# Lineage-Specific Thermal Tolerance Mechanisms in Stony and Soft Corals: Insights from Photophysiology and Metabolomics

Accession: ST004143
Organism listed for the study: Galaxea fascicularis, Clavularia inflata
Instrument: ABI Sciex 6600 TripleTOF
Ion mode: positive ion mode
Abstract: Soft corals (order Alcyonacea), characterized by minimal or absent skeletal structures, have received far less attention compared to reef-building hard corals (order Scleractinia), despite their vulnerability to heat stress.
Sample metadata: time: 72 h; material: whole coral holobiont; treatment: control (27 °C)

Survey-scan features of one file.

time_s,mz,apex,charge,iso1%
129,206.154,1.2e6,-,-
129,274.092,1.2e6,-,-
129,483.208,1.1e6,-,-
129,953.522,1.1e6,-,-
130,359.266,5.8e6,-,-
130,759.633,5.1e6,-,-
130,466.329,1.2e6,-,-
130,718.597,1.1e7,1,48
130,629.225,6.5e6,1,49
130,407.375,4.2e6,-,-
130,752.585,4.2e6,1,57
130,378.129,1.9e6,-,-
130,772.608,1.8e6,-,-
130,159.067,1.5e6,-,-
130,189.113,1.5e6,-,-
130,850.592,1.4e6,-,-
131,304.300,5.9e6,-,-
131,554.334,5.7e6,1,36
131,778.596,5.1e6,-,-
131,774.568,3.5e6,1,50
131,754.601,3.4e6,1,60
131,155.082,2.3e6,-,-
131,564.359,1.4e6,-,-
131,182.190,1.4e6,-,-
131,127.073,1.2e6,-,-
131,738.543,1.1e6,-,-
132,955.543,6.7e6,1,81
132,518.493,3.9e6,-,-
132,750.569,3.7e6,1,49
132,312.362,3.5e6,-,-
132,198.124,2.7e6,-,-
132,664.518,2.3e6,-,-
132,740.584,2.0e6,1,58
132,565.262,1.9e6,-,-
132,682.529,1.8e6,-,-
132,846.582,1.6e6,1,60
132,78.287,1.5e6,-,-
132,85.051,1.4e6,-,-
132,966.578,1.2e6,-,-
132,174.022,7.1e6,-,-
132,584.562,4.6e6,1,50
132,363.217,1.9e6,-,-
132,737.649,1.3e6,-,-
132,180.113,1.3e6,-,-
133,742.599,4.1e6,-,-
133,532.302,3.8e6,-,-
133,779.601,2.4e6,-,-
133,489.345,2.3e6,-,-
133,556.530,2.1e6,-,-
133,600.372,1.2e6,-,-
133,380.279,1.2e6,-,-
134,745.618,3.5e6,-,-
134,735.632,1.9e6,-,-
134,257.081,1.4e6,-,-
134,992.593,1.3e6,-,-
134,207.124,1.2e6,-,-
134,717.586,8.4e6,-,-
134,714.567,7.4e6,1,51
134,954.681,2.1e6,1,84
134,140.082,1.8e6,-,-
134,527.207,1.7e6,-,-
134,758.592,1.6e6,-,-
134,760.608,1.4e6,-,-
134,350.284,1.3e6,-,-
134,841.652,1.3e6,-,-
134,208.097,1.2e6,-,-
135,559.349,3.9e6,-,-
135,456.388,2.6e6,-,-
136,230.102,8.9e6,-,-
136,150.077,2.3e6,-,-
136,724.551,2.1e6,1,44
136,72.729,2.0e6,-,-
136,361.161,2.0e6,-,-
136,75.397,1.7e6,-,-
136,446.326,1.6e6,-,-
136,730.563,1.5e6,-,-
136,833.596,1.4e6,-,-
136,567.277,1.4e6,-,-
136,722.490,1.3e6,-,-
136,502.203,1.1e6,-,-
136,194.081,3.5e6,-,-
136,333.129,3.5e6,-,-
136,464.385,1.7e6,-,-
137,726.567,9.8e6,1,55
137,96.955,4.1e6,-,-
137,226.107,4.0e6,-,-
137,524.395,3.8e6,1,44
137,900.550,3.2e6,1,58
137,468.379,2.2e6,-,-
137,97.619,2.0e6,-,-
137,764.603,1.2e6,-,-
137,185.092,1.2e6,-,-
137,441.369,1.1e6,-,-
138,97.067,4.2e6,-,-
138,685.609,1.7e6,-,-
138,313.273,1.5e6,-,-
138,710.536,1.5e6,-,-
138,133.076,1.1e6,-,-
138,216.087,1.1e6,-,-
138,500.395,6.1e6,1,31
